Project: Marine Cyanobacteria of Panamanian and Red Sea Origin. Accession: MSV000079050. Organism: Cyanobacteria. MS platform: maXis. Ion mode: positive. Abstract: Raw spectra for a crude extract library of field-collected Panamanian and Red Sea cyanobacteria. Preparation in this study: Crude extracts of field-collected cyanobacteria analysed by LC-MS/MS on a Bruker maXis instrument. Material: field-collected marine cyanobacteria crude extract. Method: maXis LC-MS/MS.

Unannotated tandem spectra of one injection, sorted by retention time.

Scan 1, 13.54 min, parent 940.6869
MZ,RA [%]
122.0911,8
328.1559,5
374.1596,9
392.1646,9
393.1640,6
537.3917,10
663.3456,8
768.5389,8
778.5594,6
828.5546,7
832.6044,9
839.0961,8
880.6547,7
921.5845,6
937.5442,8
938.3835,8
940.6814,100

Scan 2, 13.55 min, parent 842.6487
MZ,RA [%]
187.0768,14
189.0897,16
205.0824,12
207.1002,37
208.1050,24
217.0816,15
235.0985,31
261.0732,29
279.0861,100
280.0894,16
297.0978,73
305.1674,13
409.2262,13
503.2352,12
535.2664,12
561.3453,13
593.2793,16
673.4669,29
674.4632,17
730.5234,14
733.4792,51
734.4857,16
777.5453,27
778.5506,18
785.5847,54
786.5967,35
840.6435,14
842.6474,66

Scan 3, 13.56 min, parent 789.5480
MZ,RA [%]
187.1609,7
235.0936,6
279.0875,16
299.0700,6
477.2180,6
484.3890,5
505.2729,5
506.3133,5
518.3629,6
522.1254,6
547.2886,7
562.3291,9
566.3131,8
580.1405,6
615.3946,6
617.3979,8
674.4609,9
675.4619,6
675.5092,7
677.4174,30
678.4212,11
729.5142,13
730.5175,7
751.0137,6
785.5555,5
786.5814,30
787.5781,30
789.5463,100

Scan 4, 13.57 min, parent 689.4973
MZ,RA [%]
121.0953,8
335.1185,14
389.2818,8
391.3100,8
465.2348,23
465.2961,12
466.2488,6
501.3951,7
572.5057,5
577.3759,16
578.3671,7
579.4193,9
685.5442,13
686.3726,7
686.4147,6
686.5339,12
687.5198,30
689.4901,100

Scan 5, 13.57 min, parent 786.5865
MZ,RA [%]
162.1016,8
207.0968,11
233.0750,6
236.0952,6
251.0983,6
279.0876,28
280.0842,14
297.0902,6
353.1581,6
535.2648,6
548.3901,7
562.3418,9
565.2887,10
617.3983,19
674.4517,7
677.4254,23
678.4131,12
678.4576,10
679.4303,10
729.5249,24
730.5211,10
767.7070,7
783.3287,6
783.5931,15
784.3517,12
784.5672,12
784.6480,8
786.5818,100

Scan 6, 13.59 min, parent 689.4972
MZ,RA [%]
393.3061,10
465.2363,12
467.2472,10
575.4200,7
577.3652,27
578.3803,19
579.3821,9
591.4736,5
603.4462,5
643.5521,5
685.5446,9
686.3648,11
686.5560,8
686.6200,9
687.4731,15
687.5188,13
687.5538,10
689.4949,100

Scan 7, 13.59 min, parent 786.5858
MZ,RA [%]
207.1019,19
235.0985,28
251.0985,11
261.0734,11
279.0876,30
280.0819,8
297.0951,19
353.1630,8
354.1678,10
465.2831,12
505.2689,24
562.3340,7
565.2950,8
566.3038,8
617.3990,16
618.4042,19
673.4546,10
674.4601,19
675.4814,12
677.4194,43
678.4213,18
707.5601,8
723.7523,8
729.5225,43
730.5251,17
731.5392,8
784.5679,22
786.5831,100

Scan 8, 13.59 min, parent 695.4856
MZ,RA [%]
107.0815,7
235.1378,5
236.1482,8
237.1156,6
249.1528,5
252.2609,5
391.2473,5
411.3098,6
432.3416,5
442.3448,6
458.3797,23
459.3881,5
461.3631,5
467.2702,8
474.4047,8
502.5040,5
579.3765,7
691.5087,15
692.4551,5
692.4980,12
693.4951,10
693.6094,7
693.7229,9
695.4816,100

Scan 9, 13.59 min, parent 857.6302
MZ,RA [%]
227.1947,12
266.9990,11
327.2032,7
361.2043,7
422.3599,8
503.2425,10
504.2602,5
519.2500,8
539.3196,8
549.2348,7
581.2345,22
582.2185,6
803.1982,8
814.4963,6
815.5268,5
853.5390,9
853.6639,5
855.2007,5
855.4228,8
855.5504,6
855.6094,7
855.6651,13
857.6305,100

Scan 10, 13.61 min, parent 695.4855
MZ,RA [%]
141.0551,4
236.1495,4
391.2502,6
432.3353,6
456.3553,6
458.3817,10
460.3727,7
461.3629,6
467.2817,6
473.3473,4
519.3702,5
579.3752,3
580.3749,4
591.4615,6
691.4996,7
692.5141,11
693.4773,10
693.5148,13
695.4864,100

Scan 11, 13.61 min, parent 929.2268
MZ,RA [%]
223.0591,16
224.0629,7
281.0494,7
285.0039,7
299.0615,12
323.1110,8
341.0143,9
342.0147,6
355.0685,27
356.0695,17
357.0678,8
358.0729,6
359.0288,11
361.0287,6
371.0989,19
372.1028,13
373.1061,16
429.0873,8
430.0911,6
431.0836,7
446.1174,11
447.1186,8
448.1173,6
651.2881,6
926.2607,7
927.2750,6
927.6616,6
929.2223,100

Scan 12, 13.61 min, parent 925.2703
MZ,RA [%]
147.0676,14
149.0445,16
167.0528,11
223.0629,34
224.0642,11
225.0438,15
266.9982,28
281.0525,25
285.0087,23
286.0081,16
299.0602,52
300.0644,15
341.0180,23
355.0699,100
356.0681,38
357.0662,32
359.0295,39
360.0277,16
361.0244,11
371.0997,67
372.1022,27
373.0937,31
429.0898,39
430.0864,11
445.1212,47
446.1201,13
447.1119,17
925.2676,22

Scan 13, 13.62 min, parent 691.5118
MZ,RA [%]
163.0399,5
236.1441,13
393.3108,5
445.3027,7
449.2511,4
460.3813,5
465.2442,11
467.2710,7
577.3733,16
578.3734,5
579.3882,18
580.3870,9
687.5279,4
688.5035,6
688.5735,8
689.4969,39
689.5673,9
691.5095,100

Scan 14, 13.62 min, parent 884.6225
MZ,RA [%]
122.0949,21
124.0922,9
208.1346,10
225.0372,15
299.0576,19
300.1508,11
302.1765,9
313.2741,9
328.1551,9
355.0751,19
356.0729,13
429.0904,23
430.0895,8
549.2569,13
575.2119,9
575.2657,17
591.2468,10
592.2583,10
592.2986,9
593.2686,12
600.3357,10
609.2733,16
658.3254,10
712.4708,11
824.6071,10
825.5911,16
882.6048,12
884.6193,100

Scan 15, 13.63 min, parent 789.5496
MZ,RA [%]
189.0889,2
207.1012,9
217.0841,3
218.0916,2
233.0811,5
235.0972,7
236.1013,2
251.0921,5
261.0768,5
262.0810,2
279.0868,36
280.0889,7
297.0961,14
298.0963,2
353.1591,4
505.2735,3
617.4024,10
618.4055,4
673.4681,2
674.4639,3
677.4232,10
678.4281,5
729.5284,14
730.5329,8
731.5274,3
786.5786,8
787.6000,5
789.5474,100

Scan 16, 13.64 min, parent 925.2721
MZ,RA [%]
149.0438,11
223.0626,26
225.0445,17
266.9982,20
268.0009,10
281.0510,23
285.0078,21
297.0778,9
299.0620,37
300.0612,17
301.0609,11
341.0177,21
355.0695,100
356.0681,35
357.0662,27
359.0280,35
360.0253,13
371.1010,73
372.1035,28
373.0966,20
429.0875,29
430.0896,19
431.0878,9
445.1204,33
446.1190,15
447.1175,12
519.1388,12
925.2684,25

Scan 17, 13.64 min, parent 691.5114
MZ,RA [%]
223.0667,6
225.1449,6
269.2332,7
465.2543,9
467.2573,9
577.3603,16
578.3842,5
579.3840,14
580.4015,9
688.5202,11
689.4973,40
689.5668,14
691.5089,100

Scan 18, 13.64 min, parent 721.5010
MZ,RA [%]
146.1190,8
222.1257,7
288.1172,6
417.2614,7
456.3726,7
458.3900,7
469.3351,8
472.3724,9
483.3309,6
488.3889,8
562.4200,5
608.4008,5
717.5421,10
719.4863,12
719.6179,9
721.4999,100

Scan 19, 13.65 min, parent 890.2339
MZ,RA [%]
122.0976,6
147.0609,4
221.0804,6
225.0429,5
239.0948,7
240.0968,5
241.0850,5
299.0604,11
300.0600,6
313.1090,5
341.0221,5
355.0716,21
356.0727,14
357.0655,10
359.0291,10
361.0199,5
375.0720,4
415.0446,6
429.0845,19
430.0819,10
431.0803,8
652.1211,5
827.5497,5
885.6288,4
886.6201,10
887.5646,100
887.6671,15
888.5680,65

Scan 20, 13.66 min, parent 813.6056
MZ,RA [%]
79.0024,5
146.1158,4
146.1618,5
275.1904,4
312.2915,3
361.2893,5
418.3431,4
534.2566,5
535.2728,10
536.2754,7
537.2777,4
561.4427,3
594.3956,5
703.4728,3
810.5312,5
811.6205,6
813.6033,100

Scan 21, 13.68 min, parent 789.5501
MZ,RA [%]
161.0977,3
189.0910,2
207.1007,6
217.0845,3
233.0813,7
235.0960,3
251.0905,4
261.0757,11
279.0862,36
280.0885,4
297.0954,16
298.1020,2
353.1637,2
505.2722,5
565.3018,2
617.3998,11
618.4011,5
673.4576,3
674.4625,3
675.4629,3
677.4226,9
678.4290,4
729.5261,17
730.5303,11
731.5371,5
786.5831,9
787.5919,15
789.5480,100

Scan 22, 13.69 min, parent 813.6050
MZ,RA [%]
146.1169,9
257.1381,9
392.2797,10
534.2608,17
535.2667,38
536.2707,13
550.4118,8
701.4927,8
809.5161,10
809.6128,7
810.5515,5
811.6625,8
813.6052,100

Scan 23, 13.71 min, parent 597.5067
MZ,RA [%]
128.1057,6
140.0841,8
283.2677,10
284.2921,7
319.2167,8
551.4194,8
580.5597,7
581.5707,7
594.5174,12
595.3776,8
595.4481,7
597.5053,100

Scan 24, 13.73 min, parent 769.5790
MZ,RA [%]
146.1164,3
207.0971,3
210.0783,3
233.0803,4
236.1487,6
261.0738,3
262.0755,5
279.0866,4
284.2964,3
294.1383,3
370.2733,4
465.2472,4
502.4085,3
503.4014,5
515.2444,6
516.2433,6
533.3149,3
583.2593,4
765.4979,4
765.6276,4
766.4985,4
766.5554,4
766.5997,3
766.6530,5
766.7177,5
767.6676,5
767.7270,5
769.5801,100

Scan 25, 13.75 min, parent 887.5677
MZ,RA [%]
300.1617,8
317.7250,5
339.2155,5
374.1633,8
375.1831,5
448.2409,7
459.2126,5
516.2504,5
533.2538,29
534.2552,15
549.2653,7
592.2628,24
593.2722,57
594.2766,18
609.2693,9
745.0079,5
772.4931,8
824.5949,5
825.5943,16
827.5519,8
867.5366,10
868.5344,9
872.6035,5
883.6367,5
884.6208,46
885.5490,43
885.6188,47
887.5651,100

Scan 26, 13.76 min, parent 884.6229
MZ,RA [%]
126.0362,6
281.0522,9
301.2163,7
329.1595,10
374.1645,16
459.2120,8
533.2517,39
534.2521,14
575.2662,8
592.2599,26
593.2711,57
594.2745,24
595.2856,9
609.2739,7
772.5081,9
773.5113,10
774.5046,8
824.5986,13
825.5929,8
827.5394,13
867.5458,26
868.5457,16
871.5720,8
881.4062,6
881.5787,8
881.6415,8
882.6019,8
884.6170,100

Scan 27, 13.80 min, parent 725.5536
MZ,RA [%]
107.0098,10
236.1443,9
469.2509,5
470.4622,4
474.3924,11
475.3808,8
488.3883,4
489.4086,9
667.4319,5
686.4396,4
696.8668,5
721.4818,11
721.5120,10
721.6278,4
722.5027,25
722.5754,6
722.7096,5
723.5002,5
723.5786,7
725.5546,100

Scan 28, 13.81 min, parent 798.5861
MZ,RA [%]
146.1211,11
243.7231,7
576.2782,7
576.3403,7
603.5365,10
686.4635,11
743.5372,5
794.5690,6
795.5922,12
796.6136,11
796.7394,4
798.5829,100

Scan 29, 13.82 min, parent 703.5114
MZ,RA [%]
163.1635,2
164.0950,15
166.1021,4
299.1605,3
348.1700,2
349.1197,4
367.1330,5
446.2906,3
461.2471,5
479.2610,8
534.3866,5
535.3268,4
577.3867,3
591.3870,37
592.3901,12
593.3906,6
658.5684,3
699.5726,14
700.3237,3
700.5095,5
700.5864,11
700.6765,3
700.9366,3
701.4223,3
701.4997,6
701.5721,8
701.6406,5
703.5121,100

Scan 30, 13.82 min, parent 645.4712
MZ,RA [%]
141.0535,5
163.0384,3
238.1432,3
292.1673,5
417.2598,8
418.2658,5
642.3337,9
643.3029,3
643.4421,5
645.4710,100

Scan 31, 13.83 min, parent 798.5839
MZ,RA [%]
118.1224,9
146.1155,11
339.2863,10
340.2912,10
510.3005,6
574.3325,9
575.3478,8
631.4297,5
686.4581,23
687.4702,16
688.4677,5
795.5580,22
795.7211,6
796.5963,18
796.7045,9
798.5859,100

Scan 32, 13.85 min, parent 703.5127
MZ,RA [%]
164.0936,2
367.1406,2
461.2493,1
472.3686,3
479.2644,10
480.2655,2
591.3860,26
592.3928,9
593.3984,4
699.5793,4
699.6750,1
700.5738,6
701.5656,5
703.5135,100

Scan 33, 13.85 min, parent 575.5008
MZ,RA [%]
264.2696,5
556.4023,4
573.3942,6
573.4345,8
573.4929,7
575.5032,100

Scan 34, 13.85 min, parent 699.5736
MZ,RA [%]
177.0879,8
181.0497,11
191.0700,8
207.0644,12
209.0819,5
235.0626,8
236.1481,6
253.0691,9
309.1394,5
349.1295,4
430.4812,6
439.2625,14
458.3855,8
460.3955,8
474.4228,8
479.2617,25
479.3948,6
480.2588,11
489.4185,8
495.3278,9
517.3101,7
551.3990,5
591.3848,79
592.3943,15
647.4513,5
696.5823,17
697.6031,6
699.5722,100

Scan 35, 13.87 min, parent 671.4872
MZ,RA [%]
121.0889,8
387.2941,6
389.3031,7
440.2482,7
443.2730,8
444.2821,8
655.3321,6
669.3297,9
669.5037,7
671.4830,100

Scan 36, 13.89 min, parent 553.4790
MZ,RA [%]
109.1023,4
119.0891,8
121.1054,4
133.1036,11
145.1015,7
169.1093,5
171.1144,5
173.1366,8
175.1479,6
177.1636,6
193.1048,4
196.1337,5
199.1534,5
235.1498,5
241.0356,5
255.2067,5
311.2896,8
459.3553,5
503.4900,5
522.5362,5
550.4111,11
550.6219,30
551.2852,5
551.3619,5
551.4294,6
551.5472,6
551.6285,10
553.4783,100

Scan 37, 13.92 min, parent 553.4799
MZ,RA [%]
121.1001,4
169.1020,7
177.1773,6
193.1061,6
197.1370,6
239.1760,6
280.2184,6
313.3344,4
550.5265,5
550.6274,18
551.2350,8
551.3587,8
551.4500,12
551.5571,5
551.6312,7
553.4846,100

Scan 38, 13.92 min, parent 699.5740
MZ,RA [%]
163.0765,9
181.0901,11
191.0741,12
215.1054,8
233.1783,8
235.0581,11
253.0688,12
304.1503,10
322.1723,12
327.1522,11
367.1266,8
368.1959,8
410.2663,8
417.2608,9
439.2711,9
461.2545,10
462.2830,10
479.2632,41
488.4367,8
495.3274,9
591.3868,87
592.3871,15
647.4529,12
696.5674,16
696.6077,17
697.5012,37
697.5863,12
699.5760,100

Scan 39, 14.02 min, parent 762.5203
MZ,RA [%]
100.0751,8
102.1268,5
363.1715,5
439.2048,13
440.2213,5
495.2679,58
496.2669,18
551.3295,44
552.3315,15
553.3270,5
607.3903,13
608.3929,9
663.4533,100
664.4583,38
665.4592,15
666.4492,4
725.3770,7
760.6039,5

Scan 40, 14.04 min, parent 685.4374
MZ,RA [%]
685.3593,1
685.4384,100

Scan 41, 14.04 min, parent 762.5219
MZ,RA [%]
100.0776,10
102.1285,7
383.1432,8
439.2046,18
440.2114,7
495.2678,70
496.2700,21
497.2759,9
551.3309,46
552.3342,18
553.3331,6
607.3936,24
608.3998,20
663.4562,100
664.4573,47
665.4609,18
725.3749,17
726.3791,9
726.4337,5
759.5827,4
762.5251,13

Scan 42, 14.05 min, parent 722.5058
MZ,RA [%]
495.2678,10
496.2701,5
551.3283,4
663.4555,12
664.4575,8
685.4379,100
686.4400,24

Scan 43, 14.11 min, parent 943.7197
MZ,RA [%]
146.1175,6
277.1721,5
279.1960,6
462.2408,8
607.2497,17
623.2584,7
625.2744,13
650.2789,6
667.2514,5
667.3074,5
668.2776,8
719.4730,7
831.6105,23
885.5533,9
940.7068,7
940.7848,7
941.5967,13
941.7018,17
943.7188,100

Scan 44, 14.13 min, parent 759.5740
MZ,RA [%]
94.0647,4
146.1191,3
303.2231,3
306.2122,3
364.2446,3
405.1954,3
424.2005,3
495.2638,3
500.3871,3
535.3226,5
536.3190,5
537.3184,2
551.3172,2
621.5597,3
647.4450,14
648.4526,10
649.4509,4
663.4607,5
664.4635,3
688.5386,2
703.5984,3
755.5299,2
755.6763,3
756.6307,3
757.4221,5
757.5588,3
757.6706,2
759.5757,100

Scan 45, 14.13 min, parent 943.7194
MZ,RA [%]
205.0910,6
251.1195,4
273.1512,5
328.1522,5
374.1624,6
566.2473,6
607.2458,4
625.2704,6
649.2698,8
650.2856,8
667.2845,4
719.4641,5
805.6218,6
831.6057,11
832.6061,5
926.2341,4
939.7274,4
940.6758,6
941.7083,7
941.7666,7
943.7209,100

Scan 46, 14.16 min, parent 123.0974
MZ,RA [%]
92.0474,18
93.0568,16
103.9550,13
106.0650,54
107.0716,100
108.0738,8
109.0786,8
123.0965,25
